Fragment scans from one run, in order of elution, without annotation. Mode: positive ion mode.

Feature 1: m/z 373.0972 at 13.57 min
strong (>30%): 268.997 357.070
medium (5-30%): 73.049 216.124 217.127 266.998 268.001 373.101
weak (<5%): 355.069

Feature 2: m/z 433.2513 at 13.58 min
strong (>30%): 433.251
medium (5-30%): 216.124 217.127 218.129 219.131 245.033 415.127
weak (<5%): 123.118 124.120 125.124 156.980 158.996 159.071 160.069 161.069 177.095 227.025 243.147 244.145 245.131 263.047 299.201 301.203 396.986 430.242

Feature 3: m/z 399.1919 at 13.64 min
strong (>30%): 211.092 381.174 399.188
weak (<5%): 193.071 229.095

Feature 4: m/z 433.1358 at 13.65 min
strong (>30%): 245.030 415.125
medium (5-30%): 156.978 197.132 227.018 245.126 354.953 396.964
weak (<5%): 158.990 211.095 218.125 245.146 382.957

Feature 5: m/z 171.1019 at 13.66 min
strong (>30%): 97.104 125.099 171.105
medium (5-30%): 55.058 81.073 83.088 107.089 135.081 153.094
weak (<5%): 67.056 83.053 93.072 143.109

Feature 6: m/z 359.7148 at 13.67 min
strong (>30%): 89.059 133.086 144.078 177.113 188.103 198.031 202.107 206.133 210.118 271.264 311.123 319.094 342.144 351.210
medium (5-30%): 87.042 143.094 145.047 162.068 166.087 167.139 184.135 193.145 202.097 210.109 216.118 217.106 228.123 265.178 296.086 298.128 300.050 302.048 302.072 302.213 311.151 313.983

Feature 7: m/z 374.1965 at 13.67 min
strong (>30%): 138.129 219.063 358.070
medium (5-30%): 173.060 201.058 268.005 269.001 270.001 284.058 284.181 286.045 288.014 328.097 345.230 346.232 356.068 356.187
weak (<5%): 73.048 149.103 184.134 227.018 227.129 245.025 245.047 284.695 342.056 347.220

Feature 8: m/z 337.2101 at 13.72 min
strong (>30%): 143.094 202.108 216.121 228.121
medium (5-30%): 95.092 103.073 123.118 145.050 159.069 190.127 190.796 199.128 211.148 216.138 221.115 229.149 238.145 244.162 245.141 245.167 246.151 249.146 250.160 256.157 261.838 270.172 279.151 284.198 291.089 291.136 291.180 291.711 293.194 297.189 319.180 324.207

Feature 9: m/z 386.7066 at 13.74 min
strong (>30%): 129.108 193.138
medium (5-30%): 123.121 143.095 165.106 186.089 202.102 202.125 212.010 213.071 245.146 311.126 319.114 319.137 325.122 336.706 345.228 345.242 361.143 369.175 384.736

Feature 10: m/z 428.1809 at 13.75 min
strong (>30%): 235.110
medium (5-30%): 120.081 166.087 202.104 218.085 263.104
weak (<5%): 228.123 245.091 313.133 387.181 387.196

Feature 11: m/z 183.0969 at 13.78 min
strong (>30%): 127.014 141.959 155.047
medium (5-30%): 80.994 97.969 98.985 105.035 109.023 126.956 127.035 137.021 137.056 137.963 138.972 141.934 165.092
weak (<5%): 119.089 137.092 155.097 155.111 165.165

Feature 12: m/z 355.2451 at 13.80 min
strong (>30%): 267.001 355.244
medium (5-30%): 73.048 123.115 154.075 184.135 193.140 202.106 216.121 241.135 250.963 268.989 281.050 284.152 284.197 285.187 299.127
weak (<5%): 143.093 146.064 171.127 203.113 249.092 250.155 258.181 267.119 281.066 289.084 297.162 301.219 302.196 325.202 337.112 337.203

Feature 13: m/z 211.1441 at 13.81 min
strong (>30%): 211.144
medium (5-30%): 193.125
weak (<5%): 70.070 131.085 133.101 137.965 141.021 141.035 141.094 147.113 147.124 153.026 153.124 155.105 165.089 165.122 166.126 167.109 169.062 169.101 175.113 178.988 183.049 183.149 193.080 193.149

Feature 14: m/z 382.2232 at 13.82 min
strong (>30%): 322.075
medium (5-30%): 87.044 89.056 89.066 102.101 133.083 133.094 143.095 155.072 166.091 199.095 202.111 216.124 217.109 245.158 336.053 336.066
weak (<5%): 111.044 144.082

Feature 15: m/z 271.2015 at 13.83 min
strong (>30%): 271.203
medium (5-30%): 70.068 169.128 174.148 229.215
weak (<5%): 117.089 175.150 183.059 191.184 197.133 201.066 202.109 211.082 212.047 225.052 229.095 229.108 235.075 235.101 239.064 253.097 253.108 253.161

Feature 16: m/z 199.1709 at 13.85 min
strong (>30%): 69.071 111.119
medium (5-30%): 97.100 105.067 111.045 157.977 181.115

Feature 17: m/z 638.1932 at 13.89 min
strong (>30%): 338.059 491.122
medium (5-30%): 284.132 337.044 339.066 340.067 354.125 467.104 467.123 620.187
weak (<5%): 130.066 226.002 270.047 325.049 346.069 353.047 355.111 355.132 356.063 374.062 454.101 489.114 493.133 503.120 503.153

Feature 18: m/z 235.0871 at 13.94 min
strong (>30%): 235.086
medium (5-30%): 217.192
weak (<5%): 120.078 139.113 144.991 159.972 165.125 175.147 177.070 179.101 188.979 189.050 189.982 190.120 191.188 193.076 206.092 207.087 207.099 217.055 217.123 218.117

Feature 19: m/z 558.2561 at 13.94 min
strong (>30%): 303.201 558.257
medium (5-30%): 86.099 190.118 199.068 215.111 216.090 228.170 286.178 303.222 312.126 328.190 328.209 329.176 398.149 408.151 445.204
weak (<5%): 55.055 115.088 173.094 213.056 215.123 216.107 253.178 254.146 285.196 305.127 333.141 408.170 452.199 540.266

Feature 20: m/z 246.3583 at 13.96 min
strong (>30%): 120.080 186.056 204.070 218.138 229.145
medium (5-30%): 70.067 89.063 121.086 146.062 155.086 158.047 159.958 160.070 176.033 182.103 187.984 201.021 202.090 203.074 204.059 211.139 228.083 228.128 229.095
weak (<5%): 129.999

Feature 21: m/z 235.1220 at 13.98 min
strong (>30%): 235.122
medium (5-30%): 190.122 217.200
weak (<5%): 72.083 119.078 123.042 147.119 161.132 175.148 177.161 179.103 188.980 188.991 189.015 189.052 189.987 191.184 200.139 207.087 218.118

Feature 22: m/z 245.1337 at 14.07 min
strong (>30%): 227.071 227.129
medium (5-30%): 70.067 120.083 139.111 143.118 157.035 163.111 171.080 171.115 185.123 199.074 209.116 217.137
weak (<5%): 121.101 157.101 158.002 158.975 204.011

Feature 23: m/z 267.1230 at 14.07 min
strong (>30%): 267.121
medium (5-30%): 142.122 193.083 209.117 221.094 221.153 225.113 239.175 249.126 249.150
weak (<5%): 91.053 113.063 141.049 161.061 166.120 179.025 179.062 179.105 181.055 181.071 189.125 191.108 193.162 197.118 203.108 207.092 211.101 213.136 221.061 226.037 231.122 231.139 239.152 249.084 249.184 250.966

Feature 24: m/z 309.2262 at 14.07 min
strong (>30%): 117.091 183.114
medium (5-30%): 59.051 175.135 193.143 202.106 221.085 221.152 221.166 291.194
weak (<5%): 165.095 180.080 240.201 245.161 254.867 273.141 291.123 291.225

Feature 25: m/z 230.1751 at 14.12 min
strong (>30%): 160.953 188.987
medium (5-30%): 123.083 142.941 146.972 156.110 183.977 184.051 202.092 230.176
weak (<5%): 183.963

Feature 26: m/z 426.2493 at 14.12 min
strong (>30%): 89.059 123.117 133.080 133.093 202.112 243.152 283.172
medium (5-30%): 87.049 87.060 134.094 144.080 166.089 177.109 177.124 184.130

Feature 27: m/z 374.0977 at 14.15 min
strong (>30%): 358.065
medium (5-30%): 73.051 229.108 268.002 268.999 269.013 269.999 287.014 328.147
weak (<5%): 202.103 328.088 356.060

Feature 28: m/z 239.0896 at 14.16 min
strong (>30%): 127.040 193.045 239.087
medium (5-30%): 123.002 150.131 151.037 165.006 179.071 193.131 197.071 197.132 203.140 211.142 221.054 221.089 221.148 221.167
weak (<5%): 91.058 123.118 139.074 150.122 152.050 165.139 197.084 197.935 203.185 211.050 211.155 221.191

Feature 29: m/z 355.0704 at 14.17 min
strong (>30%): 267.000 355.074
medium (5-30%): 229.136
weak (<5%): 73.050 202.109 241.098 268.108 281.051 285.021

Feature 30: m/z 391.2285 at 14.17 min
strong (>30%): 149.022 167.034 207.102 284.149 284.160 284.179
medium (5-30%): 184.129 202.107 216.118 245.148 266.995 283.058 358.062

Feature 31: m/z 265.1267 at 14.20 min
strong (>30%): 247.098
medium (5-30%): 205.071 217.143 219.151 219.166 223.079 247.136
weak (<5%): 152.081 155.086 173.089 219.112 245.171

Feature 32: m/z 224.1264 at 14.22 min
strong (>30%): 182.960 196.155 208.032
medium (5-30%): 138.973 182.996 183.049 196.137
weak (<5%): 140.044 141.933 149.019

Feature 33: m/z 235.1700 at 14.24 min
strong (>30%): 217.196 235.172
medium (5-30%): 147.116 175.151 179.101 189.989 191.186 217.093
weak (<5%): 57.072 85.102 121.105 123.045 131.071 143.986 146.990 149.043 157.103 159.981 161.137 161.958 165.128 167.076 177.162 177.172 179.119 189.159 199.152 217.166 227.177

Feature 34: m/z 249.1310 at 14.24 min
strong (>30%): 207.084 249.128
medium (5-30%): 75.027 137.059 155.090 157.100 231.122
weak (<5%): 129.071 161.099 171.084 189.072 203.101 213.110 231.172

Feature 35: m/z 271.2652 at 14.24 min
strong (>30%): 253.097 271.262
medium (5-30%): 138.092 139.093 157.116 181.038 183.055 197.028 197.127 225.121 229.095 229.213
weak (<5%): 83.085 101.066 123.116 160.132 171.113 183.080 188.980 211.036 212.165 213.098 213.227 225.057 225.082 229.082 229.201 229.223 235.088 253.061 253.155

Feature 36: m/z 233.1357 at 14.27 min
strong (>30%): 233.136
medium (5-30%): 75.028 186.992 215.122 227.175
weak (<5%): 93.038 96.960 98.978 112.951 113.962 116.961 117.073 128.946 128.958 129.071 131.061 140.986 141.956 141.963 143.001 145.035 146.000 146.060 149.043 159.112 171.975 177.078 182.158 187.001 187.039 187.090 187.110 191.977 215.151 215.185

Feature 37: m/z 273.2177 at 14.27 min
strong (>30%): 174.146 227.174 273.216
medium (5-30%): 72.084 171.148 199.136 255.160
weak (<5%): 182.149 199.146

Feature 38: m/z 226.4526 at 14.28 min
strong (>30%): 124.113 152.108 175.110 183.115 197.132 206.119 208.101 210.032
medium (5-30%): 133.067 152.066 154.990 180.142 183.147 185.067 198.171 208.141

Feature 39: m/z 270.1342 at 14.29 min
strong (>30%): 138.091 270.135
medium (5-30%): 156.101
weak (<5%): 110.094 229.072 252.118

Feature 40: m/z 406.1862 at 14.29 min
strong (>30%): 206.082 406.189
medium (5-30%): 205.050 224.095 227.179 388.189
weak (<5%): 202.113 228.172 308.153 342.178 388.162

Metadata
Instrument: TripleTOF 5600
Study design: Aspergillus sydowii was grown at optimal (1 M) and saturated (5.13 M) NaCl to study the metabolome under hypersaline stress. Culture supernatants were compared with their matching salt media controls without the fungus.
Material: culture medium
Method: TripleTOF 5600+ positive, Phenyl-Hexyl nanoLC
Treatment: 5.13 M NaCl
Run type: medium control
Data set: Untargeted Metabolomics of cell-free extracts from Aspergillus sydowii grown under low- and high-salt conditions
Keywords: untargeted metabolomics, exometabolome, aspergillus
